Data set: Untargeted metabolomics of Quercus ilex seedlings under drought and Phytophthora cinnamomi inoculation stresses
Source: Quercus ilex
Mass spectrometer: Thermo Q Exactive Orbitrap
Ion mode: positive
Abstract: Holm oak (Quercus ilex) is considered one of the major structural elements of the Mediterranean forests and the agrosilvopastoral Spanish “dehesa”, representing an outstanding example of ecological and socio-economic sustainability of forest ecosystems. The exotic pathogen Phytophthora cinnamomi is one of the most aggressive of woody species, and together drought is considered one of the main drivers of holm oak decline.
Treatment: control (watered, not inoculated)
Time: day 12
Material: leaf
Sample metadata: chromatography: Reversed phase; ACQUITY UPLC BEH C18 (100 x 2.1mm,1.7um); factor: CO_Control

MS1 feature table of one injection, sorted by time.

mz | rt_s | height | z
609.2505 | 404 | 1.6e6 | 1
418.2792 | 404 | 1.5e6 | 1
357.1536 | 404 | 1.4e6 | -
465.2111 | 404 | 1.4e6 | 1
519.1462 | 404 | 6.9e6 | 1
355.1719 | 404 | 4.6e6 | 1
553.1879 | 404 | 4.4e6 | 1
505.2033 | 404 | 3.1e6 | 1
609.2139 | 404 | 2.8e6 | 1
343.1380 | 404 | 1.7e6 | -
561.3233 | 404 | 1.5e6 | 1
321.1326 | 404 | 1.4e6 | -
165.1270 | 404 | 3.5e6 | 1
236.1671 | 405 | 2.2e6 | -
491.1173 | 405 | 2.2e6 | 1
573.2507 | 405 | 6.2e6 | 1
125.0958 | 405 | 3.4e6 | -
139.1114 | 405 | 2.8e6 | -
485.2346 | 405 | 2.7e6 | 1
153.0906 | 405 | 2.1e6 | -
621.2505 | 405 | 1.7e6 | 1
513.0992 | 405 | 1.6e6 | -
487.2143 | 405 | 6.5e6 | 1
464.3085 | 405 | 2.0e6 | 1
95.0852 | 405 | 1.4e6 | -
229.1194 | 406 | 4.0e6 | 1
835.3130 | 406 | 3.2e6 | 1
193.1194 | 406 | 2.0e6 | -
171.1375 | 406 | 1.5e6 | -
253.1768 | 407 | 1.2e7 | 1
555.2766 | 407 | 3.6e6 | 1
529.2603 | 407 | 1.6e6 | 1
401.2865 | 407 | 1.1e7 | 1
459.2190 | 407 | 1.1e7 | 1
193.1584 | 407 | 8.8e6 | 1
529.2245 | 407 | 5.9e6 | 1
545.3283 | 407 | 2.8e6 | -
379.3046 | 407 | 2.6e6 | 1
119.0853 | 407 | 2.4e6 | -
175.1477 | 407 | 2.3e6 | 1
195.1350 | 407 | 1.9e6 | -
256.2265 | 407 | 1.6e6 | -
437.2373 | 407 | 1.4e6 | 1
158.1536 | 408 | 3.0e6 | -
565.2242 | 408 | 2.1e6 | 1
561.2294 | 408 | 1.8e6 | 1
545.2558 | 408 | 7.5e6 | 1
250.0774 | 408 | 4.1e6 | -
251.0852 | 408 | 4.2e6 | 2
523.2738 | 408 | 2.2e6 | 1
334.2587 | 408 | 2.1e6 | 2
335.1231 | 408 | 1.4e6 | -
540.3013 | 409 | 1.5e6 | 1
689.4920 | 409 | 1.4e6 | 1
480.2431 | 409 | 4.4e6 | 1
221.1142 | 409 | 1.6e6 | -
479.7984 | 409 | 1.6e6 | 2
595.1433 | 410 | 3.3e6 | 1
481.3020 | 410 | 2.1e6 | 2
475.8710 | 410 | 1.5e6 | 2
103.0703 | 410 | 1.4e6 | -
486.8625 | 410 | 1.3e6 | -
185.1168 | 410 | 4.6e6 | 1
111.0802 | 410 | 2.5e6 | -
525.3622 | 410 | 2.3e6 | 1
199.1325 | 410 | 2.1e6 | -
93.0696 | 411 | 2.3e6 | -
269.0690 | 411 | 2.0e6 | -
195.1740 | 411 | 9.7e6 | 1
475.2164 | 411 | 5.5e6 | 1
179.0698 | 411 | 2.5e6 | 1
547.3445 | 411 | 2.3e6 | 1
417.1536 | 411 | 2.0e6 | 1
235.1662 | 411 | 6.4e6 | -
537.1933 | 411 | 2.2e6 | 1
313.1639 | 411 | 1.7e6 | -
225.1480 | 412 | 2.6e6 | 1
607.2711 | 412 | 2.0e6 | 1
455.2234 | 412 | 2.0e6 | 1
833.2974 | 412 | 1.8e6 | 1
459.2192 | 412 | 1.8e6 | 1
307.2626 | 412 | 1.4e6 | 1
401.2865 | 412 | 7.0e6 | 1
501.2297 | 412 | 5.0e6 | 1
413.2137 | 412 | 4.3e6 | 1
588.3002 | 413 | 4.7e6 | 1
473.2348 | 413 | 1.6e6 | 1
305.1140 | 413 | 1.6e6 | -
415.1954 | 413 | 2.8e6 | 1
571.2735 | 413 | 2.2e6 | 1
251.1273 | 413 | 1.4e6 | -
355.1720 | 413 | 9.6e6 | 1
249.1456 | 413 | 9.5e6 | 1
505.1669 | 413 | 9.3e6 | 1
149.0958 | 413 | 5.2e6 | -
329.1588 | 413 | 4.8e6 | 1
465.1744 | 413 | 4.4e6 | 1
283.1535 | 413 | 3.3e6 | 1
233.1167 | 413 | 3.3e6 | 1
203.1791 | 413 | 2.9e6 | 1
